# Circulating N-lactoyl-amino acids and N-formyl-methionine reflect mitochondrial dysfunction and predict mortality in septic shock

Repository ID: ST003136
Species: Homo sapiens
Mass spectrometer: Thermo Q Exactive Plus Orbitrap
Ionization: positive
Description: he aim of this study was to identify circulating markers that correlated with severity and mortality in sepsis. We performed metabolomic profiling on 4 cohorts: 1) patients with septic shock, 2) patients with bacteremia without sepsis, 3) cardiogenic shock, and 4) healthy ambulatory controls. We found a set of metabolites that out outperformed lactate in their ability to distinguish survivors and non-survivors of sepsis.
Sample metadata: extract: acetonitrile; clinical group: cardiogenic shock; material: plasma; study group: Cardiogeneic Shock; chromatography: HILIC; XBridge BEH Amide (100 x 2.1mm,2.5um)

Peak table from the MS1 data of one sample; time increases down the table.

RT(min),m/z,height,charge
5.56,136.960,1.7e5,-
5.56,86.909,1.2e5,-
5.58,305.965,1.8e6,-
5.58,180.871,1.2e6,-
5.58,441.958,1.1e6,-
5.58,138.919,9.7e5,-
5.58,308.984,8.5e5,-
5.58,152.022,7.9e5,-
5.58,539.935,6.6e5,-
5.58,175.050,5.4e5,-
5.58,279.051,5.2e5,-
5.58,176.882,4.1e5,-
5.58,406.961,4.0e5,-
5.58,637.912,3.7e5,-
5.58,179.877,2.2e5,-
5.58,541.933,1.8e5,-
5.58,279.110,1.8e5,-
5.58,728.758,1.4e5,-
5.58,203.175,1.1e5,-
5.58,239.917,1.1e5,-
5.60,241.095,7.0e5,-
5.60,203.139,4.5e5,-
5.60,632.761,2.3e5,-
5.60,351.069,2.2e5,-
5.60,572.741,1.2e5,-
5.62,307.102,1.7e6,-
5.62,298.045,1.7e6,-
5.62,189.100,1.4e6,-
5.62,396.022,8.7e5,-
5.62,405.079,5.6e5,-
5.62,412.764,3.7e5,-
5.62,474.765,2.8e5,-
5.62,510.741,1.8e5,-
5.62,300.043,1.8e5,-
5.62,338.832,1.4e5,-
5.62,476.763,1.2e5,-
5.64,120.065,1.8e6,1
5.64,379.286,1.2e6,-
5.64,203.087,1.2e6,-
5.64,314.787,9.4e5,-
5.64,208.119,8.9e5,-
5.64,213.063,8.8e5,-
5.64,232.842,8.2e5,-
5.64,276.832,6.8e5,-
5.64,178.951,6.8e5,-
5.64,376.788,5.5e5,-
5.64,118.061,4.4e5,-
5.64,251.019,4.3e5,-
5.64,316.785,3.7e5,-
5.64,476.744,3.6e5,-
5.64,234.840,3.1e5,-
5.64,278.830,2.8e5,-
5.64,210.122,2.2e5,-
5.64,414.762,1.8e5,-
5.66,195.977,1.3e6,-
5.66,341.330,1.3e6,-
5.66,201.066,2.7e5,-
5.66,414.744,2.6e5,-
5.66,233.933,2.3e5,-
5.66,370.753,2.1e5,-
5.66,378.786,2.0e5,-
5.66,197.975,1.7e5,-
5.66,576.699,1.6e5,-
5.66,116.107,1.1e5,-
5.66,86.096,9.7e4,-
5.66,326.236,9.6e4,-
5.68,170.163,1.8e6,-
5.68,237.181,1.4e6,-
5.68,163.110,1.3e6,-
5.68,102.055,1.2e6,-
5.68,246.237,8.4e5,-
5.68,172.166,7.4e5,-
5.68,74.060,5.6e5,-
5.68,103.039,4.8e5,-
5.68,355.012,4.7e5,-
5.68,111.148,2.6e5,-
5.68,229.118,1.5e5,-
5.68,84.044,1.3e5,-
5.68,152.141,1.3e5,-
5.68,176.128,1.2e5,-
5.68,118.123,1.2e5,-
5.68,100.112,1.1e5,-
5.70,83.060,1.7e6,-
5.70,372.165,8.4e5,-
5.70,102.091,8.0e5,-
5.70,229.155,7.2e5,-
5.70,160.134,5.6e5,-
5.70,118.086,3.5e5,-
5.70,124.087,2.9e5,-
5.70,241.155,2.1e5,-
5.70,99.055,9.0e4,-
5.72,144.102,1.6e6,-
5.72,220.941,6.6e5,-
5.74,137.029,1.7e6,-
5.74,390.937,1.6e6,-
5.74,337.036,1.4e6,-
5.74,472.940,1.4e6,-
5.74,282.071,1.3e6,-
5.74,255.033,1.3e6,-
5.74,125.021,1.2e6,-
5.74,554.942,1.2e6,-
5.74,257.143,1.1e6,-
5.74,348.100,1.1e6,-
5.74,636.946,9.6e5,-
5.74,291.128,9.1e5,-
5.74,78.046,8.6e5,-
5.74,182.058,8.2e5,-
5.74,328.035,6.4e5,-
5.74,464.953,5.7e5,-
5.74,166.084,2.3e5,-
5.76,204.013,1.5e6,-
5.76,309.977,1.3e6,-
5.76,244.006,1.2e6,-
5.76,391.980,1.0e6,-
5.76,546.955,9.1e5,-
5.76,202.006,8.6e5,-
5.76,134.019,8.4e5,-
5.76,307.971,7.5e5,-
5.76,301.035,6.0e5,-
5.76,105.005,5.2e5,-
5.76,301.990,5.1e5,-
5.76,357.157,3.7e5,-
5.76,76.039,3.5e5,-
5.76,135.977,2.7e5,-
5.76,147.003,2.4e5,-
5.78,532.025,1.7e6,-
5.78,368.019,1.6e6,-
5.78,448.015,1.3e6,-
5.78,694.987,1.2e6,-
5.78,366.012,1.2e6,-
5.78,614.028,1.1e6,-
5.78,530.018,1.0e6,-
5.78,696.031,8.3e5,-
5.78,187.007,7.7e5,-
5.78,555.986,7.1e5,-
5.78,778.034,6.6e5,-
5.78,612.021,6.4e5,-
5.78,776.990,6.2e5,-
5.78,535.497,5.5e5,-
5.78,694.024,5.5e5,-
5.78,473.984,5.4e5,-
5.78,637.990,5.4e5,-
5.78,389.973,5.1e5,-
5.78,439.160,4.8e5,-
5.78,710.961,4.7e5,-
5.78,547.477,4.2e5,-
5.78,617.500,3.9e5,-
5.78,629.481,3.7e5,-
5.78,298.025,3.4e5,-
5.78,719.989,3.1e5,-
5.78,613.988,3.0e5,-
5.78,576.499,3.0e5,-
5.78,504.888,1.9e5,-
5.78,465.041,1.7e5,-
5.80,269.011,1.3e6,-
5.80,855.000,1.2e6,2
5.80,104.987,1.1e6,-
5.80,534.975,8.9e5,-
5.80,575.977,8.5e5,2
5.80,90.977,8.2e5,-
5.80,268.975,7.7e5,-
5.80,104.986,7.2e5,-
5.80,814.501,7.1e5,2
5.80,867.483,6.9e5,2
5.80,540.973,6.5e5,-
5.80,587.957,6.2e5,-
5.80,751.963,5.0e5,-
5.80,515.047,4.5e5,-
5.80,681.941,4.2e5,-
5.80,720.516,3.9e5,-
5.80,843.521,3.8e5,-
5.80,244.954,3.6e5,-
5.80,505.954,3.3e5,-
5.80,506.477,3.1e5,-
5.80,780.984,3.0e5,-
5.80,763.943,3.0e5,-
5.80,833.965,2.5e5,-
5.80,93.667,2.2e5,-
5.80,399.927,1.8e5,-
5.82,662.475,1.4e6,-
5.82,691.496,1.2e6,-
5.82,907.983,1.2e6,1
5.82,638.012,9.8e5,2
5.82,75.444,9.3e5,-
5.82,336.986,8.4e5,-
5.82,128.948,8.0e5,-
5.82,785.479,7.8e5,-
5.82,616.977,7.7e5,-
5.82,896.002,7.5e5,2
5.82,773.499,7.5e5,2
5.82,105.028,7.1e5,-
5.82,908.484,6.2e5,2
5.82,104.980,6.2e5,-
5.82,84.556,5.6e5,-
5.82,657.979,4.9e5,-
5.82,679.515,4.0e5,-
5.82,698.981,3.6e5,-
5.82,858.992,3.2e5,-
5.82,739.982,3.1e5,-
5.82,87.749,2.4e5,-
